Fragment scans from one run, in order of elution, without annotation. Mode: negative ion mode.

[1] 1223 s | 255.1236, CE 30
<pre>
- 255.2327=999
- 255.1992=45
- 255.1239=5
</pre>

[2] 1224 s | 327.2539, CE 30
<pre>
- 327.2545=959
- 125.0068=337
- 108.5913=347
- 101.7536=405
- 81.7814=396
- 61.1901=338
- 59.0138=999
- 51.7559=333
</pre>

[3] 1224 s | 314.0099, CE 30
<pre>
- 175.1505=315
- 91.0223=999
- 87.0089=657
- 59.0139=481
</pre>

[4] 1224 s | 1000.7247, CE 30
<pre>
- 740.4622=845
- 293.4072=981
- 289.0133=831
- 203.6573=798
- 183.3880=999
- 165.6643=954
- 138.6205=828
</pre>

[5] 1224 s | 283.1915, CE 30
<pre>
- 283.2642=999
- 283.1984=7
</pre>

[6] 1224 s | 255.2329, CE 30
<pre>
- 255.2327=999
- 173.0457=6
</pre>

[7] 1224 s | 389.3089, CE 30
<pre>
- 59.0138=999
</pre>

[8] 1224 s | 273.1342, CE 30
<pre>
- 273.1360=999
- 213.0770=561
- 87.0088=448
- 59.0138=615
</pre>

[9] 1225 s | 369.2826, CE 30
<pre>
- 369.2838=999
- 233.9413=94
- 194.0629=106
- 169.2165=108
- 141.0159=100
- 99.0091=240
- 59.0139=240
</pre>

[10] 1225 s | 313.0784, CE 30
<pre>
- 200.9618=165
- 127.0756=140
- 91.0216=999
- 59.0139=616
</pre>

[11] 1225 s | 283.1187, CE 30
<pre>
- 283.2642=999
- 283.1986=7
- 282.2514=11
</pre>

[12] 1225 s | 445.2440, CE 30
<pre>
- 445.2384=420
- 354.2738=333
- 313.7065=368
- 99.0456=364
- 94.8605=328
- 59.0138=999
</pre>

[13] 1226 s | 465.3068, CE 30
<pre>
- 406.2887=71
- 405.2890=246
- 229.3417=52
- 200.3281=53
- 181.5097=58
- 102.1840=55
- 59.0138=999
- 53.7169=54
</pre>

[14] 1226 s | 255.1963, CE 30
<pre>
- 255.1996=999
- 173.0448=125
</pre>

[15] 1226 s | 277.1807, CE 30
<pre>
- 277.1830=999
- 190.1606=150
- 153.8242=152
- 142.9557=163
- 102.0727=150
- 59.0138=339
</pre>

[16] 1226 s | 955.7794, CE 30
<pre>
- 801.8152=53
- 255.2330=999
- 221.7628=53
- 122.8534=47
</pre>

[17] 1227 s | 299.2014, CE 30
<pre>
- 299.1995=999
- 217.0036=873
- 204.1572=215
- 142.1546=193
- 120.1509=178
- 87.0093=282
- 73.9015=217
- 59.0139=631
</pre>

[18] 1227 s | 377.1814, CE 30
<pre>
- 374.1571=941
- 116.1029=890
- 80.9488=999
- 59.0139=971
- 57.0347=834
</pre>

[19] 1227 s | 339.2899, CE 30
<pre>
- 339.2865=999
- 270.1919=206
- 170.9272=207
- 118.8552=210
- 93.9483=212
- 61.9884=215
</pre>

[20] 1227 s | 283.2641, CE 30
<pre>
- 283.3463=6
- 283.3286=6
- 283.2642=999
- 283.1981=8
</pre>

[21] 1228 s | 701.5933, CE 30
<pre>
- 642.5786=234
- 641.5728=999
- 524.9081=208
- 523.3182=230
</pre>

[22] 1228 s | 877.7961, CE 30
<pre>
- 728.9806=990
- 359.6906=917
- 270.9763=999
- 199.8588=894
</pre>

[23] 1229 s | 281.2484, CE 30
<pre>
- 281.2486=999
- 116.9722=6
</pre>

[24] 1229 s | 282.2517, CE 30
<pre>
- 282.2518=999
- 58.7007=60
</pre>

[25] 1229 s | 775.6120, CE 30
<pre>
- 716.5990=233
- 715.5916=999
- 387.2744=70
- 315.0345=46
</pre>

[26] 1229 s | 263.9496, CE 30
<pre>
- 175.2955=999
- 138.4969=876
- 118.7633=955
- 88.4737=938
- 79.1738=978
- 70.2072=819
- 63.5008=869
- 62.7687=848
- 62.5007=740
- 50.4276=760
</pre>

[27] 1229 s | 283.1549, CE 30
<pre>
- 283.3466=7
- 283.2642=999
- 283.1987=7
</pre>

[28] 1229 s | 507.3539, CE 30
<pre>
- 271.0398=260
- 264.7612=223
- 59.0139=999
</pre>

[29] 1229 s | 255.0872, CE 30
<pre>
- 255.2328=999
- 255.2011=39
</pre>

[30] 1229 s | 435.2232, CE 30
<pre>
- 255.2334=999
- 184.2502=282
- 124.7849=337
- 106.3396=337
- 62.1743=427
- 59.0139=606
- 57.6931=356
</pre>

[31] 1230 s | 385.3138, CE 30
<pre>
- 385.3105=460
- 369.2844=999
- 244.8580=246
- 216.1243=300
- 175.1776=287
- 59.0139=730
</pre>

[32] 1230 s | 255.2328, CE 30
<pre>
- 255.3035=7
- 255.2868=5
- 255.2328=999
- 255.2002=43
- 255.1615=9
</pre>

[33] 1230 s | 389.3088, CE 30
<pre>
- 59.0138=999
</pre>

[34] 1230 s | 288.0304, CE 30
<pre>
- 228.9804=38
- 227.9731=152
- 203.9730=125
- 185.9618=45
- 59.0138=999
</pre>

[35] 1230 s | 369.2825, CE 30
<pre>
- 369.2830=999
- 265.1929=115
- 123.9792=105
- 123.8454=99
- 99.0086=205
- 81.0242=120
- 61.0844=99
- 59.0138=289
</pre>

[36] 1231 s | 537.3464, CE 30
<pre>
- 477.3276=882
- 75.3588=291
- 59.0139=999
- 57.9350=306
</pre>

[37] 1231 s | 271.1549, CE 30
<pre>
- 271.1558=982
- 164.8300=999
</pre>

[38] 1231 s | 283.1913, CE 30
<pre>
- 283.3463=7
- 283.2642=999
- 283.1986=7
</pre>

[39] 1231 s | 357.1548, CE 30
<pre>
- 283.0218=458
- 152.4526=442
- 152.2845=552
- 90.7570=467
- 87.0094=577
- 85.4481=497
- 83.2880=451
- 81.8069=429
- 59.0137=999
- 52.4703=450
</pre>

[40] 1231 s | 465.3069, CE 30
<pre>
- 405.2831=309
- 283.2688=52
- 112.2175=57
- 94.6864=49
- 80.2468=50
- 59.0138=999
</pre>

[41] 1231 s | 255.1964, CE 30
<pre>
- 255.2327=999
- 255.1998=41
- 255.1627=6
</pre>

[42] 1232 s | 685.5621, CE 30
<pre>
- 552.6412=920
- 191.3741=935
- 180.5664=896
- 157.0961=999
- 100.8689=846
</pre>

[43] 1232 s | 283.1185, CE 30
<pre>
- 283.3465=8
- 283.2642=999
- 283.1987=7
- 282.2516=13
</pre>

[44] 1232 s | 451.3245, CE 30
<pre>
- 121.0293=999
- 61.9882=174
- 59.0042=145
- 57.0691=154
</pre>

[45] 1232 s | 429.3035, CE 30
<pre>
- 369.2847=999
- 245.7613=225
- 139.1443=201
- 112.9072=201
- 59.0139=531
</pre>

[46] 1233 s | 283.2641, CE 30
<pre>
- 283.3468=8
- 283.2643=999
- 283.1979=8
</pre>

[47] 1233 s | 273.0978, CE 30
<pre>
- 273.0999=676
- 213.0783=750
- 59.0138=999
</pre>

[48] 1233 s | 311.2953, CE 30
<pre>
- 311.2974=999
- 267.1966=324
- 226.1559=143
- 223.2069=436
</pre>

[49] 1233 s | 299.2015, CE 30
<pre>
- 299.1994=999
- 267.1031=207
- 217.0028=526
- 59.0139=822
</pre>

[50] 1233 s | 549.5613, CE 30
<pre>
- 549.5618=999
- 242.0172=79
- 92.0004=82
- 90.0718=79
- 87.9359=73
</pre>

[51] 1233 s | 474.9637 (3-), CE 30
<pre>
- 515.1880=171
- 305.1669=154
- 293.4837=155
- 244.9753=999
</pre>

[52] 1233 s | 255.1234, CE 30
<pre>
- 255.2327=999
- 255.2003=44
- 255.1633=6
</pre>

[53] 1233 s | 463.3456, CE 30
<pre>
- 403.3056=425
- 283.2641=999
- 59.0136=871
- 51.9476=181
</pre>

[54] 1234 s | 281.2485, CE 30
<pre>
- 281.2486=999
- 116.9720=6
</pre>

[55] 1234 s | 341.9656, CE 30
<pre>
- 195.6269=77
- 112.9854=999
- 68.9956=162
- 64.3345=76
</pre>

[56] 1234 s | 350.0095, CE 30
<pre>
- 295.0422=362
- 121.0298=999
- 61.9883=679
- 59.0138=793
- 58.9074=296
</pre>

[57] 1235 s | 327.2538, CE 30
<pre>
- 327.2585=999
- 288.0970=425
- 268.0004=565
- 178.8251=370
- 124.1501=366
- 59.0139=733
</pre>

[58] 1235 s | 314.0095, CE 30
<pre>
- 91.0223=999
- 87.0092=316
- 59.0139=768
- 53.9215=250
</pre>

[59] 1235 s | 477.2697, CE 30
<pre>
- 159.0431=363
- 135.1032=319
- 59.0138=999
- 57.0344=410
</pre>

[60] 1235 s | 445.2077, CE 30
<pre>
- 401.9754=446
- 248.6585=420
- 185.5604=359
- 96.6121=392
- 59.0138=999
- 51.5117=350
</pre>

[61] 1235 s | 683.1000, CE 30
<pre>
- 512.5143=877
- 123.6827=999
- 89.4290=965
- 74.1274=855
</pre>

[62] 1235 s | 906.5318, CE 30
<pre>
- 552.9684=643
- 281.2502=999
- 241.2169=969
</pre>

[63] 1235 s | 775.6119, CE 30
<pre>
- 716.5978=213
- 715.5927=999
- 271.3367=47
- 139.3963=49
</pre>

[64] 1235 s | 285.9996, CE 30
<pre>
- 225.9798=245
- 59.0138=999
</pre>

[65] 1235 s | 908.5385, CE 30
<pre>
- 590.8571=898
- 197.2068=999
- 190.6554=869
- 182.3547=957
</pre>

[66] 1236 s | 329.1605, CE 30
<pre>
- 329.1582=507
- 99.0444=391
- 59.0139=999
- 51.0148=415
</pre>

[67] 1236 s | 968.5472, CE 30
<pre>
- 894.8702=41
- 870.3253=47
- 349.2304=39
- 121.0293=999
</pre>

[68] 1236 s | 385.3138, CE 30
<pre>
- 385.3158=609
- 369.2841=999
- 294.6839=254
- 289.9667=229
- 267.9927=237
- 120.9732=254
- 91.0222=502
- 59.0138=454
- 50.9159=244
</pre>

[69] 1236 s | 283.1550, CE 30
<pre>
- 283.2643=999
- 283.1987=8
</pre>

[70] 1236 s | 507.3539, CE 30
<pre>
- 447.3319=427
- 254.3086=310
- 150.6190=235
- 129.3958=242
- 69.2474=299
- 61.4992=246
- 59.0139=999
- 57.6556=239
- 57.2397=252
</pre>

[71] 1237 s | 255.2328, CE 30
<pre>
- 255.2328=999
- 173.0457=6
</pre>

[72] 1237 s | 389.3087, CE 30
<pre>
- 59.0138=999
</pre>

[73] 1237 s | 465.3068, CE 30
<pre>
- 450.8877=56
- 405.2861=449
- 59.0138=999
- 52.9809=58
</pre>

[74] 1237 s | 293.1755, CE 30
<pre>
- 293.1777=664
- 249.1842=596
- 244.8627=131
- 236.1046=212
- 193.1601=999
- 192.1152=215
- 61.9884=288
- 51.0160=117
- 50.0685=129
</pre>

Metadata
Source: Caenorhabditis elegans
Instrument: Thermo Orbitrap ID-X Tribrid
Study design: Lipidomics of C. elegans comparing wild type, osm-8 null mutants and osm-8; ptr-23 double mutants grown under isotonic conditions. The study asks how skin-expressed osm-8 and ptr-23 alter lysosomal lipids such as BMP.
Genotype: osm-8(dr170) mutant
Material: whole worms (day 1 adults)
Time: day 1 adult
Medium: NGM plates with OP50, 51 mM NaCl
Method: negative mode lipidomics, C18
Title: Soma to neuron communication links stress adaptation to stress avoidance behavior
